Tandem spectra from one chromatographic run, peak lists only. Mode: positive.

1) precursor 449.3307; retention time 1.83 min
Big peaks, >50%: 433.0932, 431.8744, 430.9282
Mid-size peaks, 15-50%: 419.4079, 414.1231, 412.9801, 406.9221, 405.9501, 390.0982, 389.1109, 386.8755, 385.9659, 320.2587, 109.1114
Small peaks, <15%: 409.0157, 407.9916, 405.1053, 393.3261, 388.4710, 384.8703, 373.4127, 363.9254, 352.1636, 351.2536, 337.1875, 274.1726, 203.1884, 107.9005

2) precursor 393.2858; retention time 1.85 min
Big peaks, >50%: 376.0016, 375.1617, 281.1046, 280.0779, 279.0995, 149.9623, 148.9868
Mid-size peaks, 15-50%: 376.8087, 366.0213, 357.1932, 352.7335, 351.7437, 348.9680, 335.0648, 307.7720, 283.0248, 263.1680, 261.0416, 237.1796, 166.8751, 150.9397, 113.0991
Small peaks, <15%: 349.8505, 333.8934, 333.2030, 332.2778, 295.0838, 114.1255

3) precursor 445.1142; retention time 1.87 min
Big peaks, >50%: 429.0414
Mid-size peaks, 15-50%: 426.9339
Small peaks, <15%: 436.8102, 427.8157, 403.7057, 402.7928, 400.8919, 386.4015, 384.9873, 340.9465, 245.2963

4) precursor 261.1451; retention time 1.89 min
Big peaks, >50%: 243.1096
Mid-size peaks, 15-50%: 219.8180, 218.0782, 216.9510
Small peaks, <15%: 259.2007, 244.1770, 215.0464, 201.0755, 199.1243, 191.1307, 181.0664, 177.0368, 156.1190, 151.0314, 149.9992, 145.0787, 106.9764, 95.0321

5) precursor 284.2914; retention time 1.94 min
Big peaks, >50%: 267.1217, 266.1187
Mid-size peaks, 15-50%: 248.7214, 242.8965, 239.8719, 239.1344
Small peaks, <15%: 268.1592, 257.9875, 256.1894, 255.0189, 254.0005, 251.0275, 238.1885, 225.0816, 223.0390, 214.1134, 202.8844, 199.1853, 196.8392, 196.0430, 186.9393, 184.0459, 177.9321, 167.2173, 166.1186, 152.0872, 146.1756

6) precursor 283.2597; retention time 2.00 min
Big peaks, >50%: 265.1494
Mid-size peaks, 15-50%: 247.2725
Small peaks, <15%: 265.8831, 248.1696, 241.8994, 240.9900, 227.1127, 223.1737, 221.1945, 213.2548, 185.1707, 181.0753, 177.2294, 151.1711, 149.0607, 133.1069

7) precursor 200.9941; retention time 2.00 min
Big peaks, >50%: 159.9678
Mid-size peaks, 15-50%: 177.9781, 118.9658
Small peaks, <15%: 159.0039, 157.0245, 155.8800, 142.0329, 142.0016, 136.9521, 133.9889, 115.9789, 114.0535, 108.0431, 100.9554

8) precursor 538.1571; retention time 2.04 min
Big peaks, >50%: 521.1130
Mid-size peaks, 15-50%: 505.1926
Small peaks, <15%: 527.3474, 519.9217, 478.0296, 452.9623, 283.0587, 282.1425, 281.0770

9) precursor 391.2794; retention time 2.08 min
Big peaks, >50%: 279.1286, 148.9659
Mid-size peaks, 15-50%: 261.0283, 166.9841, 113.0717
Small peaks, <15%: 71.0764

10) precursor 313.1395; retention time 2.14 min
Big peaks, >50%: 290.8033, 280.8085, 271.1617, 255.8871, 129.0529, 111.0425
Mid-size peaks, 15-50%: 279.9157, 229.9216, 183.0989, 182.9112, 163.1833, 106.1152, 91.0531

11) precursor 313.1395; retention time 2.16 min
Big peaks, >50%: 295.0471, 204.9962
Mid-size peaks, 15-50%: 296.0688, 281.2227, 271.8216, 267.2784, 263.2733, 253.0903, 239.1157, 183.1299, 148.9757, 129.0357
Small peaks, <15%: 277.2573, 270.0777, 268.9754, 265.1002, 257.1450, 253.9035, 241.1429, 232.7794, 213.0025, 203.9364, 191.0509, 179.2143, 154.0237, 138.0847, 137.0416, 120.1052

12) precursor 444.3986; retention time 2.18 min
Big peaks, >50%: 426.1357, 399.9481
Mid-size peaks, 15-50%: 434.8995, 427.6955, 426.9159, 416.8824, 408.0682, 403.7341, 400.9044, 389.8696, 384.9176, 383.9710, 367.4247, 357.8430
Small peaks, <15%: 417.6599, 402.9366, 386.1091, 383.2378, 382.4536, 380.8597, 370.8729, 340.6955, 294.0647, 289.1211, 284.8190, 258.2815, 248.2744, 165.1796

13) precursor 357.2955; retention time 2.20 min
Big peaks, >50%: 316.8537
Mid-size peaks, 15-50%: 326.8489, 267.9639, 115.0374
Small peaks, <15%: 317.8575, 298.8424, 227.9222

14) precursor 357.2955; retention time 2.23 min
Big peaks, >50%: 245.0741
Mid-size peaks, 15-50%: 133.0280, 114.9580
Small peaks, <15%: 339.9753, 338.9948, 316.8172, 315.8752, 312.8096, 227.0753, 113.0362

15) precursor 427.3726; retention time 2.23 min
Big peaks, >50%: 129.0527, 111.0425, 101.0584
Mid-size peaks, 15-50%: 136.0597
Small peaks, <15%: 348.0648, 269.2064, 175.1231, 147.0632

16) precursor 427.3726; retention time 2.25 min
Big peaks, >50%: 269.1688
Mid-size peaks, 15-50%: 287.1971
Small peaks, <15%: 129.0654, 111.0095

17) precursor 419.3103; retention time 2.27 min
Big peaks, >50%: 275.0852
Mid-size peaks, 15-50%: 402.0535, 400.9986, 293.2088, 127.1216
Small peaks, <15%: 391.9128, 378.9315, 377.8196, 375.9162, 375.0216, 360.0058, 358.9862, 149.0238

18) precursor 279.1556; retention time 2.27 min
Big peaks, >50%: 149.0209
Mid-size peaks, 15-50%: 279.1591, 261.2173
Small peaks, <15%: 265.1218, 179.0331, 137.1304, 116.0091, 96.9765

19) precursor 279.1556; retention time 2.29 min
Big peaks, >50%: 204.9800
Mid-size peaks, 15-50%: 261.1951, 148.9966
Small peaks, <15%: 261.8915, 243.0444, 237.9404, 223.0276, 218.9293, 199.0546, 195.0471, 183.0462, 166.9622, 137.0680

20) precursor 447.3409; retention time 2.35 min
Big peaks, >50%: 407.7832
Mid-size peaks, 15-50%: 358.8937, 179.0326
Small peaks, <15%: 417.7784, 389.7720, 356.8954, 318.8510, 316.8516, 149.0206, 138.9905

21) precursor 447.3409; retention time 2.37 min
Big peaks, >50%: 431.0377, 289.0569
Mid-size peaks, 15-50%: 429.1130, 307.2752, 141.0146
Small peaks, <15%: 439.0605, 429.8904, 405.8088, 403.8151, 403.1016, 386.9427, 383.7911, 382.8007, 361.8039, 359.0703, 341.9834, 298.1028, 289.7144, 166.9281, 148.9108, 99.0271

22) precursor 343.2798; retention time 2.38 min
Big peaks, >50%: 320.8500
Mid-size peaks, 15-50%: 330.8456, 316.8530
Small peaks, <15%: 329.8495, 319.8534, 318.8518, 302.8391, 280.8076, 240.2270, 229.9206, 138.9906, 133.9783, 128.9515, 120.9795, 93.9706

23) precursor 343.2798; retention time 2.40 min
Big peaks, >50%: 231.1482
Mid-size peaks, 15-50%: 325.9582, 324.9142, 302.7872, 301.9151, 299.6891, 281.9959, 242.9714, 240.2215
Small peaks, <15%: 334.7918, 326.8205, 322.8398, 312.9509, 297.1977, 287.2735, 285.1755, 284.0951, 282.9010, 280.9717, 279.9934, 267.9940, 239.1294, 213.1112, 207.1476, 198.9253, 162.9987, 119.0921, 100.9550

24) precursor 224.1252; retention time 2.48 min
Big peaks, >50%: 206.0817
Mid-size peaks, 15-50%: 207.1008
Small peaks, <15%: 210.2102, 182.1044, 177.9743, 175.1524, 168.0909, 165.0156, 149.1918, 146.9964, 143.9235, 81.0492

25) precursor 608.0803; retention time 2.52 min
Big peaks, >50%: 404.9371, 204.0615
Mid-size peaks, 15-50%: 591.4252, 590.4839, 562.3447
Small peaks, <15%: 580.2646, 572.5835, 566.9658, 564.8701, 552.0921, 548.8090, 527.8751, 510.1265, 507.4668, 495.2484, 478.3944, 471.0816, 468.1097, 359.2923, 347.9782, 341.9378, 336.8928, 186.0432, 168.0581, 138.0391

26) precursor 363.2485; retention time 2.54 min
Big peaks, >50%: 247.0673
Mid-size peaks, 15-50%: 265.0766, 99.0854
Small peaks, <15%: 346.0988, 345.1905, 321.8376, 246.2712, 148.9534

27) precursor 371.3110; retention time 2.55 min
Big peaks, >50%: 195.0330, 129.0529, 111.0426
Mid-size peaks, 15-50%: 285.0065, 147.0631, 101.0585
Small peaks, <15%: 361.9585, 355.0649, 324.6979, 316.8485, 215.8855, 151.0284, 138.9905, 137.9057, 116.9663

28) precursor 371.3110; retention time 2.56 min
Big peaks, >50%: 259.0951
Mid-size peaks, 15-50%: 355.0311, 241.1042, 147.0582, 129.0499
Small peaks, <15%: 354.1548, 353.0584, 327.0246, 273.9205

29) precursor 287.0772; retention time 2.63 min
Big peaks, >50%: 269.1171, 176.9933
Mid-size peaks, 15-50%: 270.1060, 243.1492, 215.0692
Small peaks, <15%: 259.0586, 255.0241, 251.2042, 245.9413, 242.1735, 241.1537, 188.9850, 169.2025

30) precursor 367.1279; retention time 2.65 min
Big peaks, >50%: 160.0125
Mid-size peaks, 15-50%: 335.0594, 208.0296
Small peaks, <15%: 231.9946

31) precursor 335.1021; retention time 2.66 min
Big peaks, >50%: 335.1015, 160.0405
Mid-size peaks, 15-50%: 217.0611, 176.0682
Small peaks, <15%: 289.0964, 220.0394, 189.0667, 114.0358, 91.0532

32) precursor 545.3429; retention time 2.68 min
Big peaks, >50%: 499.7774, 410.8469
Mid-size peaks, 15-50%: 509.7729, 420.8423, 276.8124, 114.0898
Small peaks, <15%: 481.7651, 437.8405, 426.2589, 420.4749, 420.4405, 333.7772, 286.8063, 228.1551

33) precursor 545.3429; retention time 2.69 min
Big peaks, >50%: 527.4495
Mid-size peaks, 15-50%: 536.6874, 533.0703, 528.2538, 526.5890, 510.1193, 509.0511, 504.7698, 482.1741, 471.3912
Small peaks, <15%: 540.3585, 538.6143, 530.4036, 517.1497, 513.1822, 503.3823, 501.1159, 487.3272, 485.3313, 472.1404, 470.3401, 468.7755, 453.3125, 447.0592, 430.1364, 388.1969, 380.1459, 369.0775

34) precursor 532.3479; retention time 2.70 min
Big peaks, >50%: 431.2289, 375.1675
Mid-size peaks, 15-50%: 487.2907, 432.2328, 376.1712
Small peaks, <15%: 532.3484, 488.2941, 319.1057

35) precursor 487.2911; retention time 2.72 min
Big peaks, >50%: 375.1672
Mid-size peaks, 15-50%: 431.2283, 319.1050

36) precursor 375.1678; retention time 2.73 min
Big peaks, >50%: 375.1674, 319.1052
Mid-size peaks, 15-50%: 263.0435

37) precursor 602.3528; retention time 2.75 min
Big peaks, >50%: 584.3293
Mid-size peaks, 15-50%: 594.2669, 585.3701, 580.6999, 566.5076, 487.3372, 414.0695
Small peaks, <15%: 598.8145, 597.0543, 593.2517, 587.4390, 574.2111, 570.4546, 567.4586, 560.5533, 540.1849, 539.4603, 534.1061, 504.3908, 465.1147, 453.2371, 442.3958, 431.4020, 415.2210, 411.2863, 407.1982, 351.0541, 299.2040

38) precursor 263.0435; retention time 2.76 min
Big peaks, >50%: 245.0840
Mid-size peaks, 15-50%: 219.0996, 217.1379
Small peaks, <15%: 246.1374, 244.0556, 235.1378, 231.2432, 227.0188, 207.0645, 202.9576, 191.1590, 179.0582, 167.0976, 166.1902, 147.9582, 81.0517

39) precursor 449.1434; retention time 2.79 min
Big peaks, >50%: 393.0812, 337.0189
Small peaks, <15%: 449.1428, 260.9888

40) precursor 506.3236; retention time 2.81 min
Big peaks, >50%: 433.2345, 377.1731, 376.1705
Mid-size peaks, 15-50%: 489.2959, 432.2296, 375.1604
Small peaks, <15%: 473.4894, 471.3139, 344.1294, 337.0061, 321.1091, 320.1104, 319.0986, 180.0376, 161.0956, 114.0898, 108.0429

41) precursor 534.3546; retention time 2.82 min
Big peaks, >50%: 377.1729, 376.1703
Mid-size peaks, 15-50%: 433.2345, 432.2313, 375.1656
Small peaks, <15%: 489.2964, 321.1113, 320.1082, 319.1015, 114.0899

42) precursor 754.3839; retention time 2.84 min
Big peaks, >50%: 736.6711, 268.0256
Mid-size peaks, 15-50%: 746.4429, 745.0909, 737.5997, 735.9059, 710.3350, 655.1677, 617.5597, 602.3079
Small peaks, <15%: 749.3744, 719.4293, 713.2040, 678.5073, 642.4101, 639.4106, 626.8687, 623.3149, 622.4551, 603.3588, 516.2230, 500.3605, 488.3166, 467.4509, 454.4356, 363.1890, 342.3530, 251.0047

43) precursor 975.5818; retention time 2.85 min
Big peaks, >50%: 376.1703, 375.1667
Mid-size peaks, 15-50%: 433.2350, 432.2313, 431.2272, 377.1727
Small peaks, <15%: 489.2982, 488.2924, 487.2890, 320.1077, 319.1043

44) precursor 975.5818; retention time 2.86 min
Big peaks, >50%: 489.2615, 488.2802, 487.2683, 376.1015, 375.1408
Mid-size peaks, 15-50%: 433.2552, 432.2176, 431.1956, 377.1320
Small peaks, <15%: 320.0196, 319.0228, 263.0544

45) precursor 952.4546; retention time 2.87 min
Big peaks, >50%: 935.6398, 934.7456, 916.9329
Mid-size peaks, 15-50%: 917.9821, 908.4916, 897.2092, 892.7317, 859.8639, 846.1478, 767.7216, 759.3416, 734.6942, 613.1969, 504.3997, 487.2101
Small peaks, <15%: 925.6980, 870.2645, 818.4480, 817.4047, 706.7354, 696.8053, 691.5596, 652.2150, 627.1389, 603.7719, 466.3874, 448.1649, 295.2371

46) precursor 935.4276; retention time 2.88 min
Big peaks, >50%: 487.2647
Mid-size peaks, 15-50%: 431.2092, 375.1042
Small peaks, <15%: 917.5198, 449.2494, 319.1263

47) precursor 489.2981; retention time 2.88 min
Big peaks, >50%: 377.1729, 376.1700
Mid-size peaks, 15-50%: 321.1107, 320.1084
Small peaks, <15%: 433.2344, 375.1679, 319.1045

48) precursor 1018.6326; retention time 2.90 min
Big peaks, >50%: 1003.2769, 1001.6770, 1000.6710, 533.1726
Mid-size peaks, 15-50%: 1010.3094, 1009.2483, 983.6772, 982.7438, 974.5144, 973.5352, 968.7224, 963.2825, 954.7249, 941.8427, 867.4658, 826.4613, 824.5200, 779.7666, 776.7228, 634.3353, 589.2467, 571.3071, 570.2504
Small peaks, <15%: 937.7823, 901.9203, 720.4929, 506.3383, 366.0951

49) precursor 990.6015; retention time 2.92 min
Big peaks, >50%: 972.4550, 935.4154
Mid-size peaks, 15-50%: 982.2489, 981.3815, 973.3439, 969.4847, 963.2448, 962.4272, 946.6348, 944.2010, 932.0476, 901.7930, 827.8934, 811.1980, 738.9890, 699.6282, 527.2687, 503.6026, 405.9958
Small peaks, <15%: 953.8192, 930.6204, 891.6597, 887.6292, 878.1459, 721.3717, 719.1514, 444.0876, 297.0314

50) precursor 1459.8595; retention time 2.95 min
Big peaks, >50%: 1444.5803, 1442.3147, 1425.3640
Mid-size peaks, 15-50%: 1448.6545, 1420.9852, 1414.0752, 1404.7039, 1385.8132, 1384.6824, 1365.4010, 1193.6558, 1148.4385, 1027.1636, 679.5573, 672.3961
Small peaks, <15%: 1268.0807, 1185.7065, 1161.6877, 1083.5334, 983.5616, 952.6062, 861.5963, 787.7816, 773.5646, 666.5481, 664.1976, 628.9431, 587.3467

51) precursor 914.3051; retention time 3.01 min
Big peaks, >50%: 897.5487, 896.8013, 795.5742
Mid-size peaks, 15-50%: 906.6282, 895.5608, 879.2045, 877.5793, 854.7113, 827.2314, 820.5532, 654.5345, 627.2070, 600.6888, 542.2751, 351.1678
Small peaks, <15%: 905.7134, 880.5420, 861.5034, 857.7295, 855.5598, 849.7007, 816.7256, 802.2338, 706.4714, 653.7761, 626.4301, 486.2129, 295.7238

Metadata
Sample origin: Homo sapiens
Acquired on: LTQ Orbitrap Velos
Material: cultured lung cells, lipid extract
Treatment: pandemic H1N1 influenza virus (Cal04)
Strain: Calu-3
Method: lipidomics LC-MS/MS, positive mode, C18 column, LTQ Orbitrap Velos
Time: 36 h
Extract: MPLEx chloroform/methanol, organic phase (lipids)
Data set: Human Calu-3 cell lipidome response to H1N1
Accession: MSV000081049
